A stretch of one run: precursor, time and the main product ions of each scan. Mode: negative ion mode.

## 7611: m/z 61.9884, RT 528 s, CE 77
45.993 6
61.988 100

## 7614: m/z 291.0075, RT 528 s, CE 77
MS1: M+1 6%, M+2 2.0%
59.014 100
127.001 53
141.017 24

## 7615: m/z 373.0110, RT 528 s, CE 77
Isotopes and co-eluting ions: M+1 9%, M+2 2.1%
59.014 100
127.001 81
141.017 66

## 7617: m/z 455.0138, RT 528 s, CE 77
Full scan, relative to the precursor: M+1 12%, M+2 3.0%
59.014 100
127.001 87
141.017 83

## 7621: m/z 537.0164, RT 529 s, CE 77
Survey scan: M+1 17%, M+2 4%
59.014 70
127.001 78
141.017 100
209.005 6

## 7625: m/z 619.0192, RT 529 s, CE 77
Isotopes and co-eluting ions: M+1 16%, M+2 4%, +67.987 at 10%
127.001 68
141.017 100
209.005 6
223.020 8

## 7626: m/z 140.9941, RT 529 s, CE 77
59.014 100

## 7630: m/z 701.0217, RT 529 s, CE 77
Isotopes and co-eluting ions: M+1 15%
127.001 51
141.017 100
209.005 8
223.020 10
291.007 6
305.023 4

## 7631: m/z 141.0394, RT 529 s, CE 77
59.014 100

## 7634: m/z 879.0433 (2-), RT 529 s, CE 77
223.020 76
305.023 100
387.026 28

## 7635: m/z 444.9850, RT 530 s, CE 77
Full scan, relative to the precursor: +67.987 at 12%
59.014 20
116.973 100
141.018 12

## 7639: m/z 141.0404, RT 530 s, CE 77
59.014 100

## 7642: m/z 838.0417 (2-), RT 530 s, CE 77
204.770 23
223.021 82
305.023 100
387.026 38
672.605 21
1114.023 26

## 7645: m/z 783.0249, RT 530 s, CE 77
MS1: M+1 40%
127.001 41
141.017 100
209.004 6
223.020 13
291.007 7
305.023 8

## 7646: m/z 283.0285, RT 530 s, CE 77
59.014 100
115.967 8
118.970 28
157.036 13
201.026 60

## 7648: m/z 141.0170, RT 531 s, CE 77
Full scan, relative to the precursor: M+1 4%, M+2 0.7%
59.014 100

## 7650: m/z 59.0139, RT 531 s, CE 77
43.955 38
59.014 100

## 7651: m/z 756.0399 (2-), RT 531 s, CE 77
209.036 58
220.333 60
256.846 59
264.433 62
286.382 55
297.721 55
303.660 54
306.137 58
315.716 60
345.631 60
353.493 55
366.315 55
439.531 60
444.978 57
502.388 62
508.921 56
523.230 58
529.988 59
631.334 100
634.317 60
795.608 54
828.270 59
957.679 56
968.021 65
1084.368 55
1181.136 55
1198.363 68
1254.742 72

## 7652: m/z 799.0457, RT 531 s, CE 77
141.017 100
142.020 19
143.021 18
223.020 10
305.024 7

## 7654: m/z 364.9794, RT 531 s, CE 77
59.014 100
97.813 7
118.970 96
201.026 95

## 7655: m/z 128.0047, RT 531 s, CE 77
44.998 100
45.994 52
46.002 56
59.014 38
60.017 51

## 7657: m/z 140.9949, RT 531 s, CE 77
59.014 100

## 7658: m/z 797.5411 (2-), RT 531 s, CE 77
223.020 95
305.023 100
306.026 6
387.026 18

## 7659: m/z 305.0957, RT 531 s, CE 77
59.014 100
141.017 50

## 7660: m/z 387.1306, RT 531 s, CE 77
59.014 88
141.017 100

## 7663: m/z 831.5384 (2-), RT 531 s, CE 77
165.418 100
174.770 94
226.200 89
277.405 93

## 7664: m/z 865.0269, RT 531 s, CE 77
127.001 37
141.017 100
209.004 6
223.020 12
291.008 9
305.024 11

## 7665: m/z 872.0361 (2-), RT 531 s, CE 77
157.589 31
223.021 66
305.023 100
330.439 33
387.028 47
820.563 36
824.555 37
926.449 36

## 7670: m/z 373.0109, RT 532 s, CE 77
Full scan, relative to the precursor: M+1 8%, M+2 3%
59.014 96
127.001 100
141.017 71

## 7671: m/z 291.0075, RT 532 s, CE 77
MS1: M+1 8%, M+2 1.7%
59.014 100
127.001 61
141.017 28

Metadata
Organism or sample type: Escherichia coli
Mass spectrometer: Thermo Orbitrap Exploris 240
Sample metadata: strain: clinical isolate; time: 2 h; material: bacterial cell pellet; dose: 4x MIC
Dataset: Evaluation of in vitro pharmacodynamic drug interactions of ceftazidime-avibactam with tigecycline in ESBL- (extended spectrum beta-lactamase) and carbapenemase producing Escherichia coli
